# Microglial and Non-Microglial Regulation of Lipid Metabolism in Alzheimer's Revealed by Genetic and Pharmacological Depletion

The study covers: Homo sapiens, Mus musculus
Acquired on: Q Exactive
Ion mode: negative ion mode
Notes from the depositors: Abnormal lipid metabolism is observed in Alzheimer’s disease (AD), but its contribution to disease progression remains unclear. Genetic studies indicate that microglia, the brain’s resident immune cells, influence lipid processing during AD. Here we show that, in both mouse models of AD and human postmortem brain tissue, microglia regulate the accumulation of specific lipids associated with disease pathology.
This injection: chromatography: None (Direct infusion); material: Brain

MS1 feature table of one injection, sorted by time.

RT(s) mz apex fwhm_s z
168 872.590 2.0e4 3 -
168 876.584 2.0e4 3 -
168 800.477 1.9e4 5 -
168 753.500 1.9e4 9 -
168 851.493 1.8e4 2 -
168 876.665 1.8e4 12 -
168 654.556 1.8e4 2 -
168 898.484 1.8e4 6 -
168 505.182 1.0e4 12 -
168 536.978 5.8e3 6 -
169 549.229 8.0e3 20 -
169 547.228 3.5e3 5 -
169 903.520 6.7e3 5 -
169 849.594 5.7e3 4 -
169 824.351 5.0e3 5 -
169 751.425 4.9e3 8 -
170 813.536 5.9e3 7 -
170 641.524 5.3e3 3 -
171 625.317 9.6e3 12 -
171 809.588 9.0e3 3 -
171 758.566 7.6e3 5 -
171 535.192 7.3e3 6 -
171 747.431 6.9e3 4 -
171 754.512 6.8e3 4 -
172 509.176 4.6e3 3 -
173 800.561 5.0e3 4 -
173 547.192 3.9e3 4 -
173 521.176 5.8e3 3 -
173 511.228 5.3e3 4 -
173 561.403 5.3e3 4 -
173 549.208 5.1e3 6 -
173 521.197 4.7e3 5 -
173 824.471 4.0e3 4 -
173 683.322 3.9e3 6 -
173 643.551 3.7e3 3 -
174 563.223 3.8e3 3 -
174 623.282 5.2e3 6 -
174 746.558 4.7e3 4 -
175 781.512 6.3e3 10 -
175 576.283 5.7e3 13 -
